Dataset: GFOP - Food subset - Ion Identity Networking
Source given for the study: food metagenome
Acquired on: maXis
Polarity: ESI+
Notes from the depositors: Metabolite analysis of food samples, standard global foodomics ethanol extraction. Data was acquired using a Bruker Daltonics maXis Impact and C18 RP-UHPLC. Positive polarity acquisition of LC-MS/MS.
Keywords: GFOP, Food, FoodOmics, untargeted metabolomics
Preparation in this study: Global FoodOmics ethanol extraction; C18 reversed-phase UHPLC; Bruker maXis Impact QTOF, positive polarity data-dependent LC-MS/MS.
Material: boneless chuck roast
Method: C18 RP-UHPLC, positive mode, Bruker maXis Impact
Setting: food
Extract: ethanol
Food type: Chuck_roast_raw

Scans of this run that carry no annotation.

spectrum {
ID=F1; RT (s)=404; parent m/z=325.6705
Mass;rel_int
86.0945;10
104.1039;22
125.0012;44
131.0034;16
136.9311;11
149.0132;11
181.0276;16
184.0739;100
190.9592;9
216.9783;17
240.1000;46
241.1036;12
319.1956;58
320.1971;12
}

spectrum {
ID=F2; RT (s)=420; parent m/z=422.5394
Mass;rel_int
130.9970;62
149.0110;100
167.0235;44
297.4872;45
}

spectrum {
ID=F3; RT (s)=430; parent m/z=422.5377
Mass;rel_int
85.0281;100
95.0836;17
131.0011;36
144.1039;34
149.0132;40
151.1106;11
167.0225;13
175.1465;13
}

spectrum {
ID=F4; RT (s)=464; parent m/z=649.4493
Mass;rel_int
133.0827;3
184.0721;7
337.1018;19
649.4492;100
}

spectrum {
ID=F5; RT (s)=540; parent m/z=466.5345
Mass;rel_int
332.1055;5
466.5369;100
}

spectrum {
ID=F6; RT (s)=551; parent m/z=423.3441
Mass;rel_int
184.0744;8
423.3460;100
}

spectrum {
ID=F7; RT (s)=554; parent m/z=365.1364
Mass;rel_int
86.0963;6
125.0000;22
184.0736;100
185.0781;5
264.2697;67
265.2704;15
365.1352;7
}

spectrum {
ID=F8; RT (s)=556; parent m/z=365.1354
Mass;rel_int
82.0663;5
86.0973;5
124.9998;16
149.0232;6
184.0722;100
185.0758;8
264.2687;78
265.2731;17
284.2966;6
365.1381;16
}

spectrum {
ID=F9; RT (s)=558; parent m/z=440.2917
Mass;rel_int
124.9975;4
184.0719;27
438.5054;100
}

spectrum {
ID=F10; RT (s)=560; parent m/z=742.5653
Mass;rel_int
184.0733;100
185.0744;5
601.5206;14
602.5223;6
603.5344;27
604.5393;10
742.5756;5
}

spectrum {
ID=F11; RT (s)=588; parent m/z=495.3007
Mass;rel_int
492.5548;1
495.2995;100
}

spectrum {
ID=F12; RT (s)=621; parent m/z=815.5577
Mass;rel_int
124.9998;2
184.0731;100
185.0774;7
186.0788;2
207.9976;4
603.5335;6
627.5331;2
812.6051;3
813.6189;3
815.5585;37
}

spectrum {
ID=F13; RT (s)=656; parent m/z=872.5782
Mass;rel_int
87.0433;2
99.0814;2
117.0923;2
184.0730;5
200.1218;2
267.9911;2
283.9983;6
417.2466;5
475.2906;3
533.3298;4
562.2556;2
575.5007;2
591.3685;3
649.4162;3
707.4715;3
708.4585;2
765.4954;3
823.5523;3
824.5439;2
870.1015;3
870.5935;2
872.5770;100
}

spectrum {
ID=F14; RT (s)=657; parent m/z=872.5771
Mass;rel_int
87.0457;2
117.0914;3
157.1198;2
184.0703;3
200.1217;4
283.9981;5
417.2517;2
475.2846;3
533.3337;3
534.3218;2
575.5032;4
591.3718;3
592.3639;2
649.4106;3
650.4272;2
707.4531;4
708.4614;3
765.4961;3
766.5002;2
823.5298;3
870.6028;3
872.5768;100
}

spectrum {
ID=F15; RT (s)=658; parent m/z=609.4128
Mass;rel_int
264.2657;10
282.3145;7
609.4105;100
}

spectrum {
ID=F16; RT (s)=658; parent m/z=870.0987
Mass;rel_int
87.0435;76
115.0738;77
184.0728;55
305.9783;100
417.2389;91
475.2891;69
533.3335;97
591.3680;80
649.4075;65
649.4518;42
707.4614;75
823.5427;81
867.4888;60
}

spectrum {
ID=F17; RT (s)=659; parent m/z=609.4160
Mass;rel_int
389.2505;5
447.2904;6
609.4121;100
}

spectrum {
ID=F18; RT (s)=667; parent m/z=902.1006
Mass;rel_int
87.0457;2
115.0731;2
117.0903;3
157.1209;3
184.0735;3
200.1251;2
359.2063;2
417.2472;2
475.2878;5
533.3243;4
534.3270;3
591.3700;4
625.5241;2
649.4161;5
707.4531;3
765.4974;4
766.5065;2
823.5331;4
824.5346;2
899.1187;2
899.6214;4
902.0989;100
}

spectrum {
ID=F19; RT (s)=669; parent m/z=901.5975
Mass;rel_int
87.0436;4
157.1215;2
184.0687;4
200.1202;3
258.1643;2
319.2122;2
359.2089;3
417.2475;3
475.2881;4
533.3298;4
591.3820;3
649.4277;4
650.4312;3
707.4543;5
708.4653;2
765.5031;3
823.5542;2
881.5782;2
898.4617;2
899.0909;3
899.6094;3
901.5975;100
}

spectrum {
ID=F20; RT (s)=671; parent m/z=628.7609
Mass;rel_int
409.2657;5
585.5295;6
628.7601;100
}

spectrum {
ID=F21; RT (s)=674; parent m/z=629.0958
Mass;rel_int
409.2609;4
496.8266;3
629.0933;100
}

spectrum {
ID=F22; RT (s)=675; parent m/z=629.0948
Mass;rel_int
190.9011;4
284.8263;3
380.2400;4
447.2919;3
629.0906;100
}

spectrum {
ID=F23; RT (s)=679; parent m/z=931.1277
Mass;rel_int
87.0422;6
99.0801;3
184.0739;14
185.0777;2
200.1248;2
203.1252;2
359.2048;2
475.2823;4
591.3749;3
649.4170;5
650.4147;2
707.4602;4
759.5724;2
760.5839;8
761.5871;4
762.5852;2
765.5049;4
782.5656;3
823.5433;5
928.1469;3
928.6299;3
931.1184;100
}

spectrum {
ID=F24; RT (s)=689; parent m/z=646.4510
Mass;rel_int
252.2690;13
264.2682;100
265.2685;13
337.1073;15
380.2426;11
394.2487;9
438.2913;9
447.2961;9
452.7940;10
481.8049;10
533.3262;9
591.3749;12
632.0903;15
632.6370;8
}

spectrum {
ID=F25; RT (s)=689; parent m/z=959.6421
Mass;rel_int
99.0818;6
117.0891;3
157.1222;4
200.1231;3
203.1277;3
417.2402;3
475.2891;5
533.3255;5
591.3727;3
649.4112;6
707.4612;5
765.4871;4
780.5529;3
796.5040;3
881.5817;3
957.1649;6
957.6813;3
959.6383;100
}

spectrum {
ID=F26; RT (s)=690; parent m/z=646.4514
Mass;rel_int
252.2658;11
264.2676;100
265.2714;16
282.2800;18
337.1082;16
409.2611;16
467.3115;9
505.3290;14
632.4152;14
632.7643;9
}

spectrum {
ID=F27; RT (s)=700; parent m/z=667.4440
Mass;rel_int
87.0442;5
311.3021;3
417.2482;5
423.2727;4
475.2936;7
591.3739;3
651.4449;3
651.7692;5
652.1159;4
665.4883;3
667.4487;100
}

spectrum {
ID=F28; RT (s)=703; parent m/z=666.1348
Mass;rel_int
135.0011;54
157.1229;38
305.0288;35
311.2969;38
389.2609;36
417.2486;80
423.2623;56
423.7612;35
452.2829;47
475.2909;65
481.3105;41
533.3301;36
539.3478;50
591.3702;70
597.8823;43
621.4224;39
649.4053;41
651.4376;71
651.7744;100
652.1049;81
663.4198;46
}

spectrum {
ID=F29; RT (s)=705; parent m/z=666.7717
Mass;rel_int
311.2922;5
423.2630;5
467.3066;4
475.2903;7
533.3301;7
591.4028;4
651.4338;6
666.7699;100
}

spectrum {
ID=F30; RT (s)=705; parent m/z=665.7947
Mass;rel_int
87.0446;76
136.0599;78
283.2611;67
311.2913;58
380.2431;83
389.2451;100
394.2440;69
409.2709;85
423.2744;74
447.2870;68
496.3311;59
496.8462;64
510.3353;69
651.4420;82
}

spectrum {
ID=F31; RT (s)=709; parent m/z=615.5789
Mass;rel_int
135.0047;4
615.5798;100
}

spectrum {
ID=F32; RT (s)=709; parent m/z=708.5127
Mass;rel_int
135.0036;4
439.2050;12
495.2646;61
496.2696;12
551.3296;87
552.3307;42
553.3344;5
607.3170;7
607.3916;100
608.3974;36
609.4048;8
663.4556;93
664.4599;57
665.4158;3
665.4628;12
705.8104;3
708.5059;7
}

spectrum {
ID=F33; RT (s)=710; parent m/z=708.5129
Mass;rel_int
203.0490;5
439.2112;8
495.2664;68
496.2697;20
497.2751;3
551.3305;96
552.3318;26
553.3407;5
607.3920;100
608.3947;42
609.3960;6
663.4533;99
664.4611;39
665.4641;13
666.4596;4
705.4547;4
705.7994;3
706.1362;4
}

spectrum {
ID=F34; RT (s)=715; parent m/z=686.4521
Mass;rel_int
135.0025;3
190.8991;2
394.2318;4
423.2675;4
423.7710;4
452.2760;2
452.7866;3
475.2929;3
510.3278;4
533.3292;5
591.3702;2
649.4166;3
670.7808;3
671.1204;4
672.1242;3
686.4509;100
}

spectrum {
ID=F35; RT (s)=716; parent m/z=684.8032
Mass;rel_int
394.2484;100
452.2790;41
475.2852;91
481.3094;45
481.8089;52
510.3285;49
533.3135;49
591.3787;64
670.7717;77
671.1235;91
671.4560;82
}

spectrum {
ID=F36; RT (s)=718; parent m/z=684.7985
Mass;rel_int
135.0012;39
331.2171;42
394.2496;43
452.2893;52
475.2854;50
481.3129;63
510.3280;50
616.4962;38
670.7871;100
671.1246;53
}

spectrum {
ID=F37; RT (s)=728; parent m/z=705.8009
Mass;rel_int
394.2357;5
417.2370;4
423.2689;4
452.2867;5
475.2870;7
481.3041;4
510.8251;5
533.3375;4
568.8745;4
649.4137;5
690.1296;4
690.4648;8
690.8035;8
705.7980;100
}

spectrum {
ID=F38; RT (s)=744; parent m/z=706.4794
Mass;rel_int
134.9997;7
337.1058;6
467.3106;5
467.8188;6
554.3643;7
706.4814;100
}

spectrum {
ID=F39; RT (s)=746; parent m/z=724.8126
Mass;rel_int
87.0460;10
135.0001;8
475.2862;12
533.3305;7
650.4360;6
685.4448;10
707.4763;9
724.8111;100
}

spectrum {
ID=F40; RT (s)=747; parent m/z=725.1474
Mass;rel_int
394.7519;6
423.2627;7
452.2925;5
481.3005;4
685.4490;4
686.4405;5
704.4752;6
709.4778;4
710.1483;4
725.1463;100
}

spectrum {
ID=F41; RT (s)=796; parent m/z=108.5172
Mass;rel_int
57.9370;37
72.9349;39
87.0029;57
90.9457;46
92.9457;16
96.0111;17
97.0071;28
99.9467;100
102.9559;23
106.0132;24
}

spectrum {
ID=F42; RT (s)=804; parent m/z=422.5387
Mass;rel_int
131.0013;35
149.0116;100
226.8896;23
273.9401;18
351.9603;17
}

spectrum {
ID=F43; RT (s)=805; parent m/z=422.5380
Mass;rel_int
112.9897;25
131.0016;100
149.0123;76
167.0297;28
249.9464;28
289.9363;26
332.9266;20
}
